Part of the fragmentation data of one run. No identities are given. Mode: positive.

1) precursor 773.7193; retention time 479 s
mz,intensity
86.100,50
120.089,50
159.081,25
175.041,25
211.021,25
233.139,25
235.197,25
245.119,25
270.153,25
273.129,25
274.103,25
311.332,25
319.850,25
321.158,25
355.081,25
359.869,25
369.266,50
412.141,25
423.256,25
429.192,25
448.156,25
449.201,25
484.306,100
508.245,25
514.940,75
515.262,50
706.906,50
771.898,100

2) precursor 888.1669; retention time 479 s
mz,intensity
70.066,27
184.078,18
300.967,9
301.941,9
308.099,45
322.962,9
410.004,9
503.066,9
510.170,9
514.949,18
515.268,18
515.594,9
518.323,9
528.218,9
529.219,9
550.133,9
582.131,9
583.047,9
591.776,9
619.327,9
632.134,9
643.385,9
700.382,9
712.132,100
767.905,9
768.220,9
772.007,9
772.401,9

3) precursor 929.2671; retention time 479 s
mz,intensity
308.087,20
331.092,20
366.151,20
392.862,20
393.843,20
429.227,20
444.507,20
466.777,40
486.207,20
491.003,20
498.593,20
541.079,20
563.647,20
579.367,20
614.656,20
637.648,20
646.625,20
647.494,20
653.020,20
670.067,20
684.628,40
712.128,40
785.112,60
785.451,40
785.778,40
851.804,40
888.834,60
929.268,100

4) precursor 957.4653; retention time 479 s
mz,intensity
151.064,11
184.076,23
271.304,11
273.836,11
320.074,11
330.131,11
356.980,11
383.052,11
561.331,11
607.593,11
614.186,11
676.028,11
684.337,11
688.428,11
711.371,11
738.065,11
757.081,11
761.888,11
769.132,11
779.562,11
784.360,11
785.088,11
785.419,11
913.459,23
929.276,100
929.474,56
929.683,34
951.787,23

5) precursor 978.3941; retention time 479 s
mz,intensity
129.103,4
141.027,2
148.963,4
184.078,2
204.089,6
231.088,2
243.121,2
278.066,2
307.971,2
356.123,4
364.107,2
366.145,4
386.954,2
390.976,2
392.158,2
397.155,4
415.176,2
441.148,2
451.175,12
528.227,21
578.593,2
635.169,2
731.315,2
784.636,2
816.332,6
845.401,4
960.391,4
978.393,100

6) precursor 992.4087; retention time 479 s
mz,intensity
184.080,13
204.101,7
210.081,7
226.166,7
239.895,7
255.778,7
322.020,7
342.795,7
401.125,7
451.151,7
465.196,7
527.278,7
528.227,13
538.369,7
567.474,7
614.179,7
621.319,7
644.904,7
666.833,7
668.013,7
689.261,7
706.671,7
731.269,7
830.345,13
978.393,52
978.511,13
978.823,13
992.404,100

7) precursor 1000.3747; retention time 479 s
mz,intensity
52.909,25
62.886,25
181.081,25
341.104,25
372.764,25
423.467,25
454.234,25
517.063,25
528.208,25
553.272,25
699.196,25
745.579,25
756.695,25
799.428,25
884.800,25
912.418,25
929.606,25
929.761,25
954.577,25
958.258,25
964.271,25
965.476,25
976.415,25
978.885,25
987.487,25
992.417,100
992.559,25
992.758,25

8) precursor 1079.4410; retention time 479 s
mz,intensity
233.214,50
365.909,50
418.778,50
528.214,100
635.949,50
750.229,50
768.189,43
769.218,43
773.245,43
774.297,43
775.439,43
777.225,43
874.400,50
917.413,100
922.541,50
926.271,50
968.098,50
982.150,50
996.801,50
997.528,50
998.714,50
1000.060,50
1000.340,100
1000.549,50
1000.718,50
1000.873,50
1025.720,50
1077.714,50

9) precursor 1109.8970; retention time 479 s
mz,intensity
391.207,2
813.460,2
848.980,3
963.181,2
992.280,2
1039.870,2
1079.449,2
1106.139,2
1106.639,2
1106.747,2
1106.896,3
1107.617,3
1107.776,2
1107.921,2
1109.905,100

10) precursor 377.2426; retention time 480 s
mz,intensity
57.898,8
58.065,8
59.070,8
100.077,16
101.083,12
102.086,8
117.111,16
118.109,8
127.097,8
128.091,4
129.106,8
130.113,8
153.076,4
154.073,4
169.105,12
170.114,4
171.109,12
174.209,4
175.123,4
184.236,4
187.047,4
188.110,8
193.104,4
200.173,4
230.172,8
265.997,8
318.166,12
377.243,100

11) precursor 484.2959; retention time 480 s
mz,intensity
84.086,3
126.090,2
128.102,1
130.060,2
131.046,2
145.071,1
168.065,1
177.036,2
179.058,2
184.084,2
199.069,1
201.852,1
207.115,2
209.011,2
211.027,3
231.055,4
235.033,4
328.937,2
351.249,6
355.089,7
359.017,2
363.968,2
369.258,3
377.243,2
386.029,2
409.108,2
440.313,2
484.297,100

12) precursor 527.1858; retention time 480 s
mz,intensity
70.066,10
84.083,10
86.099,10
120.049,10
129.110,15
136.067,15
137.064,10
146.988,10
149.057,10
151.059,5
169.094,5
177.038,5
178.076,5
180.094,100
181.100,15
184.065,5
206.065,25
244.171,10
245.176,10
247.101,10
406.027,10
412.049,15
421.088,10
430.058,10
466.136,10
484.306,35
510.021,15
512.541,10

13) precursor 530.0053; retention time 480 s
mz,intensity
97.029,100
136.067,29
147.048,10
164.200,19
164.813,10
171.109,10
179.154,10
180.101,19
181.913,10
184.080,38
186.080,19
193.059,10
200.943,29
217.004,19
232.091,29
238.018,19
250.097,48
262.907,19
280.911,88
296.963,57
330.070,19
348.074,19
370.069,19
376.943,99
432.024,29
450.047,29
521.251,19
529.999,48

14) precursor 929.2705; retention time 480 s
mz,intensity
70.068,11
184.076,16
223.744,5
245.139,5
258.110,5
265.997,5
278.962,5
290.132,5
359.174,11
429.967,11
449.282,11
529.973,5
566.239,5
571.939,5
573.072,5
578.691,5
584.969,5
585.812,5
585.982,5
665.342,11
709.064,11
731.760,11
732.068,11
755.431,11
755.740,11
813.087,11
912.372,11
929.272,100

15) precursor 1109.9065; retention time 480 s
mz,intensity
59.033,2
231.079,2
914.092,2
927.388,2
927.521,2
929.259,3
929.486,4
929.679,2
929.885,2
930.001,2
948.049,2
963.464,2
967.674,2
1003.031,2
1003.191,2
1004.505,2
1012.118,3
1012.543,2
1044.879,2
1070.634,2
1106.606,2
1106.775,3
1107.186,2
1107.617,2
1107.780,3
1107.888,2
1109.905,100

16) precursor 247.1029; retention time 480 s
mz,intensity
84.043,8
112.043,3
119.040,4
136.067,100
148.065,10
174.085,3
176.067,4

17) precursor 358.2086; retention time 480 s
mz,intensity
42.008,19
70.066,19
82.985,19
84.078,19
86.098,37
89.028,19
98.982,19
100.066,19
109.033,56
119.023,19
127.047,37
130.053,37
136.067,100
161.045,19
174.081,19
183.158,19
184.091,19
207.012,37
218.927,37
225.028,19
227.143,19
236.016,19
238.020,19
258.302,19
261.080,19
306.047,19
315.224,19
341.103,37

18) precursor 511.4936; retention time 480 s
mz,intensity
152.179,100
181.030,100
189.924,100
205.833,100
207.761,100
228.006,100
274.704,100
288.917,100
340.172,100
341.103,100
343.693,86
344.056,86
345.958,86
356.706,100
367.367,86
372.044,100
372.267,86
372.679,86
373.263,86
374.436,86
378.171,100
379.991,100
387.197,100
390.073,100
421.153,100
439.198,100
452.002,100
467.144,100

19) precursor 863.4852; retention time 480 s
mz,intensity
72.083,35
101.073,13
159.081,13
200.107,22
230.118,13
609.010,18
620.366,13
652.025,28
652.352,25
652.693,18
670.037,13
675.706,46
676.042,38
676.378,22
697.413,13
708.730,100
709.063,22
709.411,18
731.743,55
732.070,18
732.409,18
737.747,22
738.079,34
755.411,51
755.747,35
785.107,22
785.438,22
848.995,18

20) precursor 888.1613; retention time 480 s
mz,intensity
258.110,14
266.093,14
294.331,14
307.155,28
308.106,57
313.149,14
328.177,14
384.153,14
411.245,28
424.228,14
427.421,14
502.388,14
515.679,14
583.076,28
652.355,28
675.724,28
676.034,28
708.737,28
709.059,28
712.123,100
732.059,28
737.739,28
755.422,42
756.071,28
785.115,28
853.329,28
857.641,28
871.356,28

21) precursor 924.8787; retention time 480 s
mz,intensity
70.062,6
184.082,11
186.076,6
227.739,6
251.900,6
269.813,6
293.218,6
316.153,6
321.879,6
347.293,6
398.293,6
424.196,6
434.996,6
454.060,6
473.391,6
506.210,6
546.295,6
548.465,6
550.323,6
585.254,6
599.321,11
620.985,6
635.172,11
660.485,11
888.804,11
889.168,28
901.797,11
924.872,100

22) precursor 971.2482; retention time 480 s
mz,intensity
652.021,15
675.698,29
676.042,15
676.385,18
708.733,43
709.063,46
709.403,19
731.740,15
737.747,38
738.075,19
755.426,93
755.751,59
756.095,21
756.427,15
761.429,15
785.091,54
785.438,100
785.769,52
804.441,15
804.776,15
827.783,15
828.115,15
851.815,15
924.675,15
924.872,23
925.073,24
967.004,15
967.253,15

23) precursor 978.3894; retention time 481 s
mz,intensity
121.899,11
184.076,11
204.092,11
302.175,11
316.158,11
349.118,11
356.122,11
366.164,11
451.180,21
468.283,11
528.217,26
560.139,11
651.365,11
675.698,11
676.031,21
708.733,21
709.070,11
731.740,11
755.766,16
785.119,16
785.438,16
786.112,16
971.283,26
971.427,26
971.555,26
971.673,26
971.778,16
978.391,100

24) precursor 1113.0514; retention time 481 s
mz,intensity
184.076,5
232.847,5
367.127,2
372.440,2
390.747,2
392.163,2
393.151,2
398.475,2
410.120,2
539.106,5
613.183,5
663.204,2
674.033,2
695.039,2
730.611,5
754.723,5
796.148,5
930.248,5
936.740,5
971.427,5
971.550,5
971.668,5
971.778,5
978.334,5
991.146,5
1109.903,5
1110.063,5
1113.047,100

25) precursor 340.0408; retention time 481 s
mz,intensity
42.950,2
43.938,2
60.083,2
70.064,2
71.075,9
86.100,49
104.114,2
108.926,2
123.058,2
124.997,2
127.061,2
128.945,2
136.939,2
155.091,2
166.074,2
168.844,2
183.162,5
184.085,7
184.969,5
193.039,5
218.929,7
236.941,7
243.752,5
243.958,5
262.959,100
280.974,9
322.030,26
340.045,9

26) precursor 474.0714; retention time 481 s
mz,intensity
71.102,14
86.103,14
96.120,14
97.055,14
155.089,14
179.022,14
179.899,14
181.040,14
182.087,72
183.036,14
184.083,29
185.082,14
218.937,14
224.076,14
236.937,29
262.959,72
280.970,29
309.067,14
322.035,29
354.086,14
368.345,14
373.053,14
376.103,58
376.244,29
394.105,100
394.903,14
396.094,14
412.309,14

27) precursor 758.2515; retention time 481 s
mz,intensity
58.966,33
70.067,100
86.099,67
96.025,33
133.072,33
138.946,33
143.122,33
180.075,33
184.076,67
195.050,33
196.919,33
201.034,33
211.158,33
217.086,33
252.179,33
254.853,33
272.711,33
277.230,33
281.055,33
283.756,33
319.925,33
341.028,33
363.222,33
366.172,33
376.097,33
382.829,33
503.125,67
758.249,67

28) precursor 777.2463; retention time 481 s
mz,intensity
72.082,100
74.062,50
101.073,50
287.142,50
288.134,50
300.161,50
316.123,75
329.151,50
343.175,50
387.166,75
423.224,50
428.738,50
440.678,25
454.224,25
457.252,25
458.707,25
459.252,25
470.250,25
560.322,50
560.648,75
628.319,50
652.039,50
652.700,75
675.716,50
676.367,50
731.732,50
756.419,50
758.268,50

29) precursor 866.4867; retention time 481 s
mz,intensity
72.082,100
227.279,33
230.084,33
241.098,33
265.816,33
289.144,33
300.153,33
342.202,67
343.167,67
344.822,67
512.760,33
522.390,33
652.352,33
652.711,67
661.081,33
698.946,67
708.737,67
709.048,67
709.411,67
755.755,67
777.118,100
785.414,67
785.769,67
793.458,67
799.963,67
813.964,67
851.799,67
856.428,67

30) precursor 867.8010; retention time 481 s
mz,intensity
70.069,8
249.863,4
300.163,4
357.771,4
366.675,4
405.287,4
413.328,4
432.231,4
443.242,4
451.951,4
460.759,4
483.270,4
489.248,4
500.270,4
502.558,4
535.474,4
556.290,4
571.572,4
597.818,4
609.343,8
624.011,4
633.947,4
652.018,4
652.352,4
664.352,4
676.034,8
832.447,8
867.800,100

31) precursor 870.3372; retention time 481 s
mz,intensity
70.066,67
86.099,67
153.036,33
161.799,67
168.078,33
178.950,67
184.074,67
204.094,100
205.102,33
222.111,67
269.160,33
282.354,33
295.891,33
326.873,33
339.051,33
366.156,67
384.164,67
414.769,33
415.720,33
572.906,67
746.322,67
808.852,67
832.504,67
835.028,67
852.348,100
867.473,67
867.792,100
868.139,100

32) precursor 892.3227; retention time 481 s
mz,intensity
70.061,8
152.054,8
165.155,8
181.051,8
184.082,8
188.794,8
240.954,8
286.716,8
299.681,8
321.811,8
337.921,8
438.000,8
465.653,8
470.143,8
484.222,8
510.265,8
591.379,8
594.288,8
608.566,8
656.432,8
689.102,8
692.300,8
708.273,8
733.950,8
738.614,8
741.397,8
870.522,16
892.314,100

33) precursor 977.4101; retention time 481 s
mz,intensity
644.917,5
648.033,5
651.993,5
653.098,5
657.160,5
659.330,5
665.816,5
669.600,5
683.362,5
700.359,5
701.337,5
702.555,5
705.299,5
705.430,5
708.748,5
709.081,5
785.769,10
804.417,10
866.380,10
867.812,10
868.260,10
890.619,10
892.301,10
960.508,10
971.537,10
971.813,10
972.098,10
977.411,100

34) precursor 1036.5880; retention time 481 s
mz,intensity
387.164,37
400.081,25
938.991,25
958.035,25
973.150,25
974.272,25
976.664,37
977.156,100
977.284,62
977.411,37
977.530,37
977.675,25
1030.878,49
1031.208,37
1033.344,25
1033.687,25
1034.030,25

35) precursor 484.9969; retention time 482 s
mz,intensity
58.066,11
84.086,27
85.086,11
97.033,100
98.987,11
113.039,11
122.072,11
177.004,11
184.078,38
216.209,11
216.904,11
227.080,16
231.055,11
232.058,11
258.927,16
273.017,11
289.029,11
329.941,11
348.352,11
351.256,27
352.263,73
355.091,21
356.095,16
369.268,16
370.265,21
386.868,11
412.231,11
467.292,11

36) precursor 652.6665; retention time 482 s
mz,intensity
45.075,15
70.067,29
76.021,15
86.100,22
105.914,15
120.083,15
136.066,40
137.064,15
162.029,15
168.933,15
179.059,42
184.080,22
233.070,37
250.099,29
308.106,100
309.108,15
320.058,15
348.076,22
367.111,15
428.045,29
441.141,15
485.298,62
499.117,15
500.087,15
519.839,15
524.078,29
542.079,29
650.138,29

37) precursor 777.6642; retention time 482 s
mz,intensity
72.083,87
84.044,81
101.072,34
102.058,27
129.105,20
133.064,45
159.084,20
200.111,34
227.075,34
240.106,20
244.101,34
245.085,34
258.116,27
287.149,27
288.126,20
316.118,79
328.170,27
342.184,20
387.161,100
411.213,27
560.667,27
620.358,27
652.021,45
652.366,43
676.049,27
734.932,27
738.419,27
756.083,27

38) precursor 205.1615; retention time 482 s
mz,intensity
55.055,29
56.054,29
60.082,44
67.059,15
71.051,44
71.907,15
72.049,15
82.066,73
83.053,100
84.082,82
100.077,73
101.055,15
110.070,29
113.034,15
115.061,15
121.030,15
126.134,15
128.075,73
130.129,44
131.087,13
141.974,13
142.127,13
143.164,29
143.922,15
146.071,15
147.054,15
160.133,29
187.139,15

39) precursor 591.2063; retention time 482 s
mz,intensity
60.082,24
84.081,12
85.034,12
112.141,12
115.095,12
120.081,12
129.103,12
143.083,12
158.804,12
175.121,12
180.097,100
184.081,61
231.040,12
235.022,12
244.050,49
250.101,24
258.783,12
281.005,12
285.167,12
308.099,12
321.034,12
325.903,24
342.683,12
451.697,12
456.047,12
475.129,24
489.220,12
514.037,12

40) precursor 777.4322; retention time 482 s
mz,intensity
44.051,100
72.081,100
101.072,100
102.053,100
143.119,100
159.080,100
184.083,100
207.801,50
212.837,50
213.096,50
218.762,50
227.073,100
231.119,50
240.112,50
257.139,50
258.114,50
287.149,50
288.119,100
314.189,100
387.172,100
388.941,50
453.203,50
455.081,50
500.263,100
616.339,100
709.066,100
753.419,100
755.758,100

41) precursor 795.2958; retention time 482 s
mz,intensity
70.070,33
128.983,33
136.079,33
177.225,33
184.081,67
212.120,67
213.971,33
229.039,33
248.222,33
252.105,33
260.865,33
310.194,67
364.294,33
368.904,33
391.662,33
407.242,67
439.180,33
452.282,33
512.114,33
541.042,33
553.516,33
554.796,33
560.647,33
599.534,67
601.345,67
609.409,33
625.349,33
795.287,100

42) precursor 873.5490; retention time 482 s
mz,intensity
68.920,9
70.061,9
96.882,9
142.035,9
157.849,9
160.935,9
164.153,9
188.900,9
189.024,9
214.018,9
227.936,9
245.860,9
276.138,9
306.972,9
326.695,18
365.148,9
407.236,9
435.105,9
464.844,18
470.216,9
547.797,9
550.465,9
561.563,9
564.998,9
601.387,9
795.446,18
855.268,18
873.555,100

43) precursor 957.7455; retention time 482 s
mz,intensity
225.089,5
243.859,5
273.080,5
288.126,5
304.297,5
339.700,5
365.089,5
379.074,5
384.781,5
389.792,5
421.485,5
432.678,5
452.002,5
488.086,5
503.431,5
529.978,5
553.645,5
564.367,5
619.812,5
634.541,5
635.150,5
653.213,5
679.111,5
704.810,5
873.522,15
946.927,10
953.729,10
957.743,100

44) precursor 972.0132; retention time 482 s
mz,intensity
72.081,31
84.050,24
652.017,24
676.038,24
676.367,24
676.714,24
708.726,31
709.070,39
709.418,31
732.405,24
737.739,24
738.064,39
738.438,24
755.418,31
755.750,39
756.094,100
756.411,39
756.747,24
785.107,39
785.434,82
785.772,72
786.099,50
851.802,24
875.808,24
948.000,54
957.730,31
957.987,31
958.222,31

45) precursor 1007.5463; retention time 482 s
mz,intensity
86.096,10
204.098,10
240.130,5
250.772,5
251.728,5
259.740,5
266.767,5
268.840,5
602.907,10
635.165,10
669.516,10
755.746,10
786.123,10
812.020,10
948.008,10
948.268,15
948.506,15
948.766,10
971.663,10
971.795,20
971.918,15
972.045,10
972.159,15
972.286,15
972.413,10
982.985,10
1005.140,10
1007.534,100

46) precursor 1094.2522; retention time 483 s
mz,intensity
199.946,6
262.761,3
271.732,3
279.751,3
290.773,3
298.046,3
301.162,3
304.863,3
308.990,3
312.207,3
388.154,6
538.962,3
549.558,3
555.154,3
562.406,3
741.664,3
744.611,3
758.144,3
761.208,3
771.190,6
852.446,6
934.608,6
971.926,9
972.045,6
972.167,6
1007.378,6
1090.209,6
1094.250,100

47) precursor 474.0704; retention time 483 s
mz,intensity
40.023,11
55.062,11
57.027,10
59.910,11
97.059,11
138.169,11
147.124,11
162.096,22
182.079,96
188.800,11
255.306,11
283.896,11
291.057,11
340.789,10
342.026,10
343.324,10
343.853,10
346.825,10
348.231,10
355.656,11
362.040,11
376.097,33
389.052,22
394.097,100
410.006,11
433.322,11
457.039,11
474.065,11

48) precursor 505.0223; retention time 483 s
mz,intensity
99.039,33
129.102,33
136.071,67
170.877,33
182.079,33
184.084,33
195.122,33
206.980,33
216.141,33
230.074,67
243.050,33
247.107,100
258.894,33
274.841,33
276.171,33
286.134,33
304.133,33
308.958,33
322.076,33
345.063,33
360.861,33
376.081,33
377.079,33
388.872,33
394.105,67
394.848,33
420.911,33
428.017,67

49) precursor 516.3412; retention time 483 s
mz,intensity
48.036,25
65.021,25
70.066,25
71.040,25
72.085,25
147.070,25
157.072,25
183.918,25
184.074,25
185.838,25
194.842,25
206.065,25
253.245,25
299.224,25
315.187,25
320.006,100
369.266,50
375.234,21
375.920,21
376.059,21
376.465,21
377.920,21
378.691,21
380.912,21
393.213,25
426.065,25
498.204,25
499.161,25

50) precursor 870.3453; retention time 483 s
mz,intensity
72.082,17
156.082,9
163.063,17
184.074,9
199.124,9
200.003,17
204.093,44
222.101,100
226.781,9
248.118,9
249.135,9
288.098,9
298.005,9
306.865,9
325.145,9
344.713,9
355.759,9
365.041,17
366.170,17
384.167,35
394.108,9
425.708,9
426.210,9
516.331,17
546.227,17
708.296,17
852.333,17
870.340,35

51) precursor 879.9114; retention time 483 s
mz,intensity
70.064,15
184.072,15
223.131,8
226.039,8
230.116,8
231.765,8
316.146,8
317.169,15
328.695,8
329.189,8
329.725,8
337.676,15
348.082,8
355.870,8
359.738,8
366.148,8
372.123,8
376.247,8
507.827,15
689.405,15
690.283,15
726.371,8
806.388,15
843.404,15
862.378,15
871.888,15
875.468,15
879.898,100

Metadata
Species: Homo sapiens
Acquired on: ABI Sciex 6600 TripleTOF
Study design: Untargeted metabolomics of MCF-7 breast cancer cells comparing control cells with YEATS4 knockdown cells. The study tests how this histone crotonylation reader affects fatty acid metabolism. Pooled QC samples were also run.
Strain: MCF-7
Material: breast cancer cells
Genotype: YEATS7 knockdown
This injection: chromatography: Reversed phase; ACQUITY UPLC BEH Amide (100 x 2.1mm,1.7um); sample source: MCF-7 cell
Title: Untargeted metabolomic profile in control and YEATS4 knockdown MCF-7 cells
